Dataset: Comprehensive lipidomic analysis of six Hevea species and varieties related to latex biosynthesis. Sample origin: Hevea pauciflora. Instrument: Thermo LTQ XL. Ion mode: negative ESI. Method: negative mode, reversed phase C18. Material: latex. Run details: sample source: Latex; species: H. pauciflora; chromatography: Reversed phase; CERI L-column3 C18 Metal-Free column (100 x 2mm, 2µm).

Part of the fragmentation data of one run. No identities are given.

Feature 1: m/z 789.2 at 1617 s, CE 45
110.9 (103), 122.0 (103), 163.6 (112), 171.2 (100), 179.6 (115), 183.4 (100), 202.9 (111), 306.8 (105), 344.4 (104), 494.5 (106), 789.2 (999)

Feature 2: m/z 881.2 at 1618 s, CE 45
101.8 (390), 108.9 (421), 110.9 (367), 122.5 (375), 134.5 (389), 137.5 (369), 148.9 (363), 242.3 (475), 262.9 (350), 279.0 (357), 505.4 (379), 687.5 (467), 728.3 (356), 881.2 (999)

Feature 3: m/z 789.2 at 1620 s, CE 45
104.5 (130), 121.1 (133), 139.1 (157), 139.6 (137), 153.9 (135), 250.1 (142), 288.2 (140), 317.2 (130), 353.6 (162), 504.6 (131), 527.8 (133), 557.2 (142), 767.6 (137), 789.2 (999)

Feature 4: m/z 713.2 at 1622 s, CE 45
142.6 (182), 199.5 (171), 211.1 (204), 238.7 (173), 250.7 (209), 287.6 (171), 295.8 (198), 305.6 (173), 339.1 (173), 485.9 (173), 650.5 (177), 669.2 (372), 672.0 (185), 713.2 (999)

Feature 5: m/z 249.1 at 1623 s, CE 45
101.9 (840), 103.3 (779), 131.1 (888), 135.7 (999), 136.0 (857), 141.8 (826), 147.1 (908), 160.4 (823), 195.7 (851), 202.2 (790), 221.4 (890)

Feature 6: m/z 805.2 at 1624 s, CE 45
107.0 (343), 164.6 (352), 166.7 (330), 204.2 (377), 217.1 (375), 237.8 (413), 247.3 (340), 264.5 (325), 266.0 (391), 316.3 (340), 361.9 (411), 594.0 (379), 800.8 (331), 805.2 (999)

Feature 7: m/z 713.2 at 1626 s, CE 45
109.4 (208), 170.4 (218), 187.4 (238), 189.6 (210), 205.0 (237), 306.7 (201), 312.7 (216), 338.4 (235), 354.2 (222), 370.0 (210), 440.0 (206), 440.1 (240), 669.2 (439), 713.2 (999)

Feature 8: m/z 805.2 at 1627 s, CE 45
106.8 (330), 117.6 (353), 127.5 (349), 131.5 (352), 138.6 (347), 171.4 (344), 187.9 (370), 200.4 (388), 205.2 (345), 207.3 (339), 286.1 (362), 523.1 (362), 559.4 (358), 805.2 (999)

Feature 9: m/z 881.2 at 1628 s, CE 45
119.7 (297), 122.8 (340), 137.8 (300), 143.0 (295), 156.3 (332), 189.1 (299), 211.9 (331), 233.7 (330), 251.8 (349), 255.7 (355), 346.3 (320), 407.6 (323), 714.3 (325), 881.2 (999)

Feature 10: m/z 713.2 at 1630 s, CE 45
128.2 (152), 134.5 (148), 173.3 (149), 182.0 (156), 210.5 (162), 323.1 (146), 327.3 (149), 362.6 (146), 388.3 (152), 507.8 (149), 545.4 (151), 557.5 (169), 669.2 (398), 713.2 (999)

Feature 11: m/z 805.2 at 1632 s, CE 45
111.0 (411), 115.1 (365), 159.9 (497), 202.4 (448), 205.4 (397), 234.8 (434), 262.9 (431), 400.0 (488), 523.7 (461), 535.2 (420), 588.4 (459), 656.6 (527), 805.2 (999)

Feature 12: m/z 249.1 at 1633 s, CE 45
106.8 (331), 124.1 (406), 132.4 (337), 139.9 (387), 146.7 (405), 168.0 (353), 174.6 (411), 249.1 (999)

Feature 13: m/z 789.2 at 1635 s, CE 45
142.6 (122), 158.6 (112), 169.3 (108), 170.4 (131), 203.9 (103), 220.8 (120), 233.9 (119), 298.9 (133), 333.9 (112), 372.2 (114), 424.8 (114), 479.6 (133), 766.2 (118), 789.2 (999)

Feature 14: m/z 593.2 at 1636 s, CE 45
107.5 (238), 111.7 (224), 116.2 (237), 168.3 (280), 222.9 (239), 243.2 (226), 244.5 (248), 293.7 (232), 323.1 (251), 328.7 (249), 352.2 (228), 432.5 (236), 554.7 (276), 593.2 (999)

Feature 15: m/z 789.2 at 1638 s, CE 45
141.4 (103), 141.9 (99), 161.8 (119), 238.4 (104), 239.0 (98), 266.3 (115), 285.7 (100), 315.3 (98), 330.0 (110), 337.3 (113), 429.8 (106), 455.3 (105), 494.5 (111), 789.2 (999)

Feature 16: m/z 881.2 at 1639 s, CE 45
101.0 (303), 116.9 (304), 130.6 (342), 167.2 (295), 186.0 (308), 196.4 (293), 289.6 (308), 297.6 (290), 321.3 (290), 493.6 (307), 623.9 (295), 645.8 (346), 780.0 (273), 881.2 (999)

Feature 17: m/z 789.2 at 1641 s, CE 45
109.6 (97), 122.9 (98), 127.4 (93), 132.0 (85), 136.1 (94), 137.1 (100), 177.9 (87), 249.2 (106), 351.9 (94), 373.6 (86), 460.4 (125), 491.7 (91), 495.1 (94), 789.2 (999)

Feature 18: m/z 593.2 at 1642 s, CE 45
142.0 (238), 151.3 (228), 244.1 (305), 332.0 (288), 356.0 (237), 390.4 (247), 561.7 (245), 593.2 (999)

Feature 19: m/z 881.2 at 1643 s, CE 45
110.5 (360), 119.6 (283), 123.3 (303), 124.6 (405), 155.1 (374), 181.6 (328), 256.6 (336), 515.7 (368), 516.0 (343), 629.0 (326), 848.4 (306), 881.2 (999)

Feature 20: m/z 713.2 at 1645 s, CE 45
104.1 (139), 119.7 (144), 120.9 (152), 132.3 (169), 137.8 (172), 145.7 (191), 238.6 (142), 259.6 (157), 380.8 (144), 535.2 (158), 544.1 (146), 565.5 (184), 669.2 (356), 713.2 (999)

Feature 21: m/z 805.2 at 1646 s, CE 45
102.7 (352), 132.5 (330), 151.5 (392), 160.6 (359), 169.6 (396), 266.8 (337), 298.8 (335), 366.6 (346), 374.5 (385), 395.2 (341), 529.5 (321), 535.8 (374), 564.4 (397), 805.2 (999)

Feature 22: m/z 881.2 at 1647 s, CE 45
105.2 (209), 118.3 (244), 123.5 (217), 187.9 (260), 191.6 (244), 196.5 (216), 200.4 (223), 206.7 (232), 211.4 (215), 263.0 (223), 298.2 (247), 414.9 (288), 533.3 (229), 881.2 (999)

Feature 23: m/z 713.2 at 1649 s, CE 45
104.5 (225), 108.3 (197), 154.1 (186), 165.3 (207), 171.1 (200), 200.6 (194), 296.8 (185), 299.9 (201), 300.4 (196), 426.7 (192), 446.9 (183), 502.3 (191), 669.2 (709), 713.2 (999)

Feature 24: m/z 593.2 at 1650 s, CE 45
114.2 (246), 115.3 (267), 123.4 (259), 138.1 (303), 145.9 (253), 147.2 (266), 149.8 (246), 171.5 (313), 242.9 (270), 415.1 (229), 476.5 (240), 593.2 (999)

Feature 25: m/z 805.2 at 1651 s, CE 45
103.7 (322), 116.4 (328), 124.3 (329), 127.6 (404), 158.5 (302), 221.8 (334), 237.5 (325), 349.4 (329), 355.1 (402), 407.7 (345), 409.2 (351), 483.9 (345), 500.4 (323), 805.2 (999)

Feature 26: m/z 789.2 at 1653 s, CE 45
131.6 (115), 137.0 (93), 146.5 (105), 176.2 (110), 186.6 (94), 194.9 (99), 210.6 (92), 304.8 (92), 336.0 (85), 400.8 (86), 439.1 (142), 457.3 (102), 705.2 (93), 789.2 (999)

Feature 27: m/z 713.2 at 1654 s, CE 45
113.0 (189), 114.1 (173), 120.4 (167), 121.4 (183), 129.2 (167), 178.3 (172), 202.8 (181), 225.6 (170), 316.0 (170), 540.4 (182), 563.0 (173), 607.7 (181), 669.2 (559), 713.2 (999)

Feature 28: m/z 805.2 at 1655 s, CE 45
101.3 (263), 111.7 (259), 111.7 (248), 130.2 (273), 138.6 (288), 159.4 (256), 165.3 (262), 186.6 (273), 204.3 (286), 211.5 (316), 242.6 (267), 295.1 (292), 488.8 (274), 805.2 (999)

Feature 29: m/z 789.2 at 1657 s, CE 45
107.5 (128), 114.2 (101), 136.4 (104), 151.1 (120), 163.7 (105), 169.3 (105), 248.5 (109), 304.6 (109), 407.8 (122), 439.1 (113), 722.6 (103), 755.7 (121), 781.3 (104), 789.2 (999)

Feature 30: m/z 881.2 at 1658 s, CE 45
103.8 (248), 105.2 (240), 112.1 (232), 147.8 (258), 180.6 (264), 197.4 (272), 198.4 (264), 227.8 (229), 231.2 (275), 237.9 (287), 254.4 (279), 266.4 (231), 519.1 (262), 881.2 (999)

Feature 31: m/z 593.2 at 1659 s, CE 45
117.2 (210), 123.7 (223), 141.1 (230), 152.4 (218), 198.9 (240), 200.4 (230), 215.2 (213), 280.6 (225), 348.7 (250), 394.4 (235), 422.1 (289), 524.1 (235), 545.2 (213), 593.2 (999)

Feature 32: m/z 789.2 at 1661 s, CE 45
111.4 (98), 113.6 (99), 187.3 (113), 200.6 (95), 218.5 (108), 229.3 (95), 243.9 (150), 337.5 (104), 415.9 (108), 444.9 (111), 446.6 (102), 633.1 (99), 713.5 (95), 789.2 (999)

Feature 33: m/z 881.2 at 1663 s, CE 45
163.2 (267), 174.8 (300), 181.3 (302), 243.5 (295), 254.7 (326), 307.0 (343), 324.5 (396), 354.1 (285), 523.6 (300), 881.2 (999)

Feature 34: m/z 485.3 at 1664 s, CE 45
132.7 (304), 171.9 (225), 222.9 (253), 231.7 (262), 237.8 (242), 297.3 (280), 323.3 (286), 337.7 (236), 365.5 (238), 426.1 (233), 456.6 (241), 472.7 (273), 480.7 (220), 485.3 (999)

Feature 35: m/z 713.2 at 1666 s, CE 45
110.1 (135), 117.5 (158), 125.6 (133), 130.6 (146), 220.5 (130), 234.1 (130), 234.5 (141), 274.5 (133), 322.8 (151), 372.5 (134), 606.9 (138), 637.5 (132), 669.2 (236), 713.2 (999)

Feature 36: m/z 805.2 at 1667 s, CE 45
102.9 (243), 108.5 (242), 109.8 (254), 110.0 (266), 110.5 (256), 119.3 (305), 144.8 (252), 151.1 (264), 199.4 (291), 202.9 (226), 481.4 (291), 587.9 (259), 643.6 (289), 805.2 (999)

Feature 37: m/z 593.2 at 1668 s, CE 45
103.2 (326), 107.8 (256), 127.2 (264), 180.9 (267), 199.3 (331), 233.2 (285), 264.7 (295), 283.7 (280), 308.9 (265), 316.7 (280), 342.6 (300), 438.8 (277), 523.2 (281), 593.2 (999)

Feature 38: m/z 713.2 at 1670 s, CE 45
103.3 (252), 122.5 (186), 127.1 (173), 187.3 (196), 202.3 (197), 273.7 (199), 389.9 (187), 466.9 (225), 543.9 (195), 557.4 (187), 669.2 (284), 713.2 (999)

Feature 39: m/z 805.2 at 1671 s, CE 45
105.1 (290), 136.2 (259), 144.5 (276), 188.5 (262), 195.8 (230), 272.8 (238), 294.6 (257), 298.0 (268), 361.6 (242), 389.1 (227), 472.8 (267), 545.8 (263), 620.3 (242), 805.2 (999)

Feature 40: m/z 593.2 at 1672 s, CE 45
167.2 (378), 177.6 (319), 192.5 (298), 214.6 (351), 234.5 (380), 248.4 (318), 264.9 (342), 293.5 (333), 313.9 (363), 321.3 (329), 384.2 (312), 491.8 (340), 593.2 (999)

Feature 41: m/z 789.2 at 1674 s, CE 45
116.0 (109), 116.5 (98), 143.6 (98), 156.8 (99), 160.5 (110), 163.4 (114), 190.8 (97), 190.9 (124), 198.3 (112), 346.8 (104), 484.0 (102), 530.8 (97), 700.4 (132), 789.2 (999)

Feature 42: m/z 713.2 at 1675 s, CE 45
101.7 (130), 111.4 (134), 112.9 (133), 119.4 (155), 148.6 (163), 205.5 (135), 242.2 (131), 261.1 (137), 299.6 (144), 304.6 (136), 505.6 (155), 588.6 (139), 669.2 (252), 713.2 (999)

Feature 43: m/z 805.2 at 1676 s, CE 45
101.6 (333), 116.4 (314), 122.1 (320), 138.0 (338), 143.6 (376), 179.0 (347), 183.3 (347), 193.7 (315), 310.7 (321), 335.6 (335), 400.6 (375), 625.4 (338), 659.1 (329), 805.2 (999)

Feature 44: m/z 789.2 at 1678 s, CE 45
101.5 (85), 104.7 (71), 112.3 (75), 227.1 (90), 256.1 (85), 326.4 (90), 502.0 (83), 552.8 (76), 789.2 (999)

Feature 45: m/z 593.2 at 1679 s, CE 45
104.8 (231), 106.7 (216), 138.2 (231), 142.9 (206), 149.6 (226), 197.7 (207), 209.0 (276), 229.1 (193), 229.9 (215), 248.3 (239), 383.9 (200), 405.7 (248), 575.5 (252), 593.2 (999)

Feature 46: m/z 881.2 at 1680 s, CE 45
115.2 (260), 128.8 (252), 145.0 (259), 147.4 (226), 166.6 (243), 180.9 (228), 267.6 (223), 298.8 (273), 315.6 (224), 488.3 (239), 523.0 (231), 688.0 (219), 794.1 (303), 881.2 (999)

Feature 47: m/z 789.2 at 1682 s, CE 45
108.4 (117), 123.2 (105), 149.7 (105), 152.3 (98), 166.3 (107), 182.3 (123), 190.0 (102), 219.1 (139), 224.3 (104), 319.8 (130), 504.0 (113), 634.5 (124), 789.2 (999)

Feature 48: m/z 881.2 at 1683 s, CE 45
109.8 (235), 115.6 (231), 117.1 (231), 140.9 (258), 157.1 (261), 197.8 (274), 204.9 (225), 244.1 (239), 496.2 (234), 611.2 (255), 675.9 (250), 679.7 (349), 878.2 (253), 881.2 (999)

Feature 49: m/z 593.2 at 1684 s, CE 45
102.0 (195), 148.6 (163), 150.2 (178), 153.6 (159), 167.4 (170), 186.4 (152), 198.1 (165), 228.6 (161), 239.2 (156), 248.1 (176), 253.7 (196), 401.8 (189), 550.7 (180), 593.2 (999)

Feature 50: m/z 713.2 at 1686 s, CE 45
111.0 (169), 135.5 (156), 147.9 (149), 165.3 (187), 173.3 (156), 178.0 (189), 190.7 (149), 212.0 (160), 250.9 (164), 261.3 (170), 509.3 (165), 523.6 (175), 669.2 (378), 713.2 (999)

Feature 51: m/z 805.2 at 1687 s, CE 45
109.0 (252), 117.1 (281), 158.0 (285), 164.7 (247), 196.8 (309), 202.3 (261), 326.3 (287), 394.6 (306), 495.9 (323), 582.9 (285), 592.8 (327), 669.3 (264), 728.6 (337), 805.2 (999)

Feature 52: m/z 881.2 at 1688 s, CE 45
102.4 (226), 110.5 (256), 113.4 (243), 160.7 (265), 194.4 (226), 225.8 (251), 228.3 (248), 234.9 (237), 276.4 (240), 279.4 (234), 367.2 (254), 372.6 (272), 445.1 (253), 881.2 (999)

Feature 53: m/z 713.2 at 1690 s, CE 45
108.3 (117), 116.9 (111), 147.2 (93), 172.5 (117), 225.2 (128), 256.9 (115), 299.8 (97), 427.6 (114), 509.8 (119), 577.4 (112), 606.8 (119), 669.2 (310), 713.2 (999)

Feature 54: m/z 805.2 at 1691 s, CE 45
138.2 (371), 165.0 (362), 166.5 (361), 190.1 (328), 203.0 (352), 321.3 (329), 378.0 (380), 580.5 (332), 629.8 (361), 649.8 (364), 743.5 (342), 770.3 (328), 775.8 (380), 805.2 (999)

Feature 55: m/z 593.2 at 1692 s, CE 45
110.0 (167), 116.6 (213), 120.4 (162), 136.5 (215), 142.3 (180), 154.5 (179), 171.6 (173), 199.3 (180), 217.4 (162), 294.4 (181), 298.0 (207), 453.5 (158), 479.6 (170), 593.2 (999)

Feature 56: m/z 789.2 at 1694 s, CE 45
104.2 (112), 142.3 (112), 161.5 (95), 168.2 (95), 176.2 (91), 191.5 (89), 210.6 (109), 251.2 (95), 319.1 (103), 471.8 (125), 479.3 (95), 598.7 (94), 783.5 (102), 789.2 (999)

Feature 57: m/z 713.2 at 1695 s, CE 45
195.1 (211), 206.9 (157), 216.2 (166), 234.7 (169), 303.6 (160), 312.2 (185), 402.4 (157), 423.0 (170), 505.6 (183), 562.9 (197), 578.1 (170), 669.2 (259), 670.2 (268), 713.2 (999)

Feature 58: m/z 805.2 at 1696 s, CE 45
103.2 (529), 106.0 (427), 107.9 (481), 148.8 (477), 159.8 (618), 203.8 (516), 248.4 (449), 273.2 (492), 514.1 (456), 593.0 (484), 805.2 (999)

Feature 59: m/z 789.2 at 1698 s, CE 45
108.1 (100), 117.5 (111), 124.4 (102), 160.7 (105), 200.1 (106), 285.0 (109), 333.2 (114), 372.9 (139), 398.5 (115), 512.0 (103), 520.1 (107), 648.6 (104), 745.5 (109), 789.2 (999)

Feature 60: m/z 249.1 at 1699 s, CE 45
113.9 (886), 132.5 (885), 156.5 (878), 163.3 (999), 166.0 (829), 192.0 (782), 199.4 (912), 219.7 (942), 221.4 (934)

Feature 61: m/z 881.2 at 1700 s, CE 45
102.3 (179), 119.5 (201), 140.8 (253), 182.2 (194), 211.0 (176), 215.3 (272), 220.3 (227), 248.1 (189), 298.4 (179), 447.7 (236), 456.7 (230), 753.1 (189), 785.2 (189), 881.2 (999)

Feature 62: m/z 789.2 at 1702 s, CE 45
106.3 (93), 108.6 (91), 123.5 (100), 138.4 (92), 170.5 (86), 231.3 (91), 291.9 (92), 292.2 (106), 395.1 (98), 488.7 (91), 508.2 (87), 602.6 (108), 774.6 (93), 789.2 (999)

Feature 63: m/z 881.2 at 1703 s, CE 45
108.8 (192), 135.3 (230), 155.5 (225), 189.4 (204), 209.0 (241), 222.1 (207), 387.5 (212), 399.8 (217), 419.0 (204), 544.4 (223), 611.8 (219), 800.4 (193), 824.8 (204), 881.2 (999)

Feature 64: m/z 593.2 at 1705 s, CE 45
108.3 (226), 114.3 (218), 134.4 (229), 137.0 (213), 137.7 (241), 149.0 (218), 174.4 (216), 274.7 (239), 309.2 (233), 341.1 (225), 398.2 (214), 426.2 (226), 523.6 (230), 593.2 (999)

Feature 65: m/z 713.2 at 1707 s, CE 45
106.2 (137), 110.3 (133), 169.5 (126), 194.0 (148), 208.1 (122), 218.9 (142), 283.3 (124), 341.0 (137), 361.8 (134), 433.3 (136), 601.4 (122), 659.4 (145), 669.2 (371), 713.2 (999)

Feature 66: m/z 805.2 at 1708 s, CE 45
143.3 (238), 159.0 (260), 166.1 (258), 177.3 (309), 208.4 (256), 266.0 (276), 301.6 (283), 302.6 (249), 441.9 (317), 458.6 (304), 469.8 (260), 604.7 (275), 744.6 (271), 805.2 (999)

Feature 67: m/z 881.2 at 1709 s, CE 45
106.7 (234), 127.3 (206), 127.4 (195), 161.1 (196), 165.1 (205), 187.9 (234), 219.1 (222), 367.4 (200), 492.8 (221), 645.3 (209), 658.8 (197), 735.8 (212), 752.1 (227), 881.2 (999)

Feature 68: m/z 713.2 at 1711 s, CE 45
107.0 (114), 129.0 (139), 136.6 (107), 160.9 (114), 178.7 (110), 341.5 (120), 373.4 (105), 561.6 (118), 597.3 (118), 669.2 (313), 670.2 (172), 713.2 (999)

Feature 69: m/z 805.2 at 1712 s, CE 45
103.1 (387), 214.0 (333), 221.7 (398), 343.5 (410), 380.3 (345), 398.2 (347), 415.3 (351), 426.0 (349), 442.0 (332), 477.0 (348), 664.8 (362), 745.2 (374), 773.0 (357), 805.2 (999)

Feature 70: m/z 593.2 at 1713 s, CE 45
114.7 (213), 121.1 (194), 124.1 (199), 126.0 (203), 173.2 (210), 256.1 (221), 264.4 (211), 322.8 (300), 433.4 (208), 433.6 (199), 474.3 (205), 576.8 (230), 593.2 (999)

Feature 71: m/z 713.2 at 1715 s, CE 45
100.1 (127), 102.4 (123), 138.7 (145), 160.5 (126), 161.9 (130), 185.8 (125), 190.9 (120), 222.4 (121), 229.5 (123), 375.0 (137), 421.3 (137), 645.7 (136), 669.2 (270), 713.2 (999)

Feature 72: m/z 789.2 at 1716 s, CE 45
105.8 (99), 128.5 (91), 166.7 (91), 173.6 (96), 197.4 (92), 203.2 (97), 213.5 (102), 254.6 (98), 268.0 (92), 275.4 (98), 508.1 (92), 603.8 (89), 643.9 (107), 789.2 (999)

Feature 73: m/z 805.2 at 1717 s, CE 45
102.5 (343), 108.7 (337), 118.6 (348), 129.3 (341), 134.3 (331), 134.9 (353), 148.3 (377), 152.0 (328), 215.9 (355), 230.3 (389), 368.0 (319), 551.7 (335), 728.0 (322), 805.2 (999)

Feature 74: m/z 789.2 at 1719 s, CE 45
103.1 (99), 117.9 (98), 140.4 (96), 153.4 (105), 264.0 (104), 270.5 (136), 432.9 (97), 586.0 (114), 789.2 (999)

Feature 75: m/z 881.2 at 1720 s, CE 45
123.7 (185), 146.9 (207), 210.6 (166), 247.1 (225), 276.8 (213), 280.3 (185), 286.8 (205), 299.7 (186), 443.7 (194), 532.4 (197), 744.7 (231), 753.1 (172), 855.9 (209), 881.2 (999)

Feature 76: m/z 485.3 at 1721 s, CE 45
109.8 (285), 115.4 (285), 122.8 (223), 127.8 (239), 143.1 (275), 144.5 (257), 146.6 (229), 177.1 (250), 182.5 (252), 201.8 (233), 385.4 (237), 391.0 (251), 464.0 (276), 485.3 (999)

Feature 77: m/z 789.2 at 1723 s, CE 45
109.3 (90), 156.7 (90), 184.6 (98), 218.2 (83), 237.7 (86), 269.8 (85), 303.2 (98), 324.9 (84), 414.0 (93), 626.0 (86), 630.8 (83), 654.5 (90), 655.9 (98), 789.2 (999)

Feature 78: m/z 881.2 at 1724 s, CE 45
152.4 (158), 162.4 (157), 165.1 (165), 184.5 (150), 200.0 (142), 250.9 (153), 299.4 (155), 613.5 (142), 662.1 (176), 758.2 (164), 793.8 (165), 835.7 (144), 865.4 (167), 881.2 (999)

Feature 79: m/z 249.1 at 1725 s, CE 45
105.2 (882), 110.9 (936), 130.0 (914), 150.2 (999), 176.7 (952), 186.9 (977)

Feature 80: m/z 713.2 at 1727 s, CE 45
100.3 (158), 133.3 (134), 146.5 (156), 160.2 (151), 213.1 (196), 234.5 (191), 252.4 (175), 309.7 (212), 346.9 (168), 559.0 (181), 637.2 (149), 669.2 (532), 713.2 (999)

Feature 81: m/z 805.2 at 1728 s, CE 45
145.9 (325), 157.4 (394), 158.8 (370), 180.1 (409), 182.3 (364), 194.7 (315), 263.2 (348), 271.4 (328), 293.0 (328), 366.5 (320), 403.8 (292), 426.6 (312), 639.8 (400), 805.2 (999)

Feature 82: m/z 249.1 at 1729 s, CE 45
117.6 (846), 130.7 (811), 130.8 (930), 198.5 (836), 209.4 (891), 216.6 (781), 241.9 (928), 244.4 (999)

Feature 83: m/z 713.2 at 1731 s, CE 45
130.1 (177), 130.4 (169), 146.6 (192), 154.7 (160), 194.4 (182), 199.6 (177), 221.2 (175), 294.8 (183), 305.4 (176), 319.5 (177), 323.6 (166), 617.9 (158), 669.2 (471), 713.2 (999)

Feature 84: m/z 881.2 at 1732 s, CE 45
100.1 (244), 107.6 (263), 154.7 (227), 176.1 (233), 179.6 (267), 187.5 (247), 193.7 (206), 224.1 (221), 381.0 (262), 399.7 (234), 452.6 (216), 579.7 (207), 636.3 (241), 881.2 (999)

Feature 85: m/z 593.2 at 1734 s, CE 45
115.6 (296), 151.4 (304), 154.0 (339), 160.1 (297), 188.2 (388), 245.1 (370), 263.7 (351), 284.6 (291), 318.6 (338), 338.0 (373), 357.2 (297), 521.7 (357), 560.4 (339), 593.2 (999)

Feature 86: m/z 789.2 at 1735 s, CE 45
100.2 (112), 112.4 (120), 125.2 (118), 140.7 (121), 163.6 (112), 179.8 (124), 182.5 (120), 255.7 (114), 342.5 (126), 449.9 (113), 471.7 (108), 655.8 (112), 675.0 (124), 789.2 (999)

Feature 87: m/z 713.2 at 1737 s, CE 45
111.6 (195), 239.0 (152), 272.7 (191), 336.3 (193), 361.6 (164), 370.5 (170), 396.1 (177), 669.2 (435), 713.2 (999)

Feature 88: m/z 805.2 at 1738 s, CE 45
101.5 (394), 106.0 (355), 107.7 (328), 113.5 (351), 120.1 (447), 149.4 (402), 156.2 (328), 255.0 (445), 261.8 (399), 336.0 (395), 447.9 (421), 519.5 (454), 546.2 (400), 805.2 (999)

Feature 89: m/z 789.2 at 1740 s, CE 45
102.8 (115), 102.9 (130), 106.0 (132), 119.4 (122), 131.5 (119), 135.5 (113), 176.8 (115), 178.9 (114), 187.3 (116), 201.9 (119), 238.0 (114), 427.7 (116), 571.6 (115), 789.2 (999)

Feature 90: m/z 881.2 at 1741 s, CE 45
101.5 (167), 101.6 (188), 155.1 (189), 215.9 (174), 220.0 (178), 230.3 (190), 242.0 (181), 254.3 (169), 297.3 (167), 349.7 (198), 424.1 (169), 457.0 (182), 846.2 (207), 881.2 (999)

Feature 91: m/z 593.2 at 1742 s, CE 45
103.3 (171), 119.4 (191), 162.1 (237), 178.8 (189), 178.8 (179), 184.1 (184), 202.3 (194), 203.8 (201), 334.3 (237), 438.7 (189), 447.0 (179), 512.9 (172), 569.5 (209), 593.2 (999)
